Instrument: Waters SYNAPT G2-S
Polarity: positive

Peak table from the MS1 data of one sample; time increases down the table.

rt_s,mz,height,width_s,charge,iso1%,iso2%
854,226.895,2.0e2,39,-,-,-
854,267.876,1.5e2,39,-,-,-
854,277.890,1.4e2,28,-,-,-
854,189.946,1.3e2,20,-,-,-
854,207.985,1.2e2,28,-,-,-
857,140.069,1.2e3,51,-,-,-
857,214.921,4.4e2,11,-,-,-
857,326.869,2.9e2,43,-,-,-
857,335.863,2.2e2,55,-,-,-
857,335.857,2.0e2,20,-,-,-
857,227.940,1.8e2,23,-,-,-
865,193.945,2.6e2,24,-,-,-
865,141.068,2.0e2,23,-,-,-
870,309.179,2.4e2,47,-,-,-
878,197.927,2.3e2,31,-,-,-
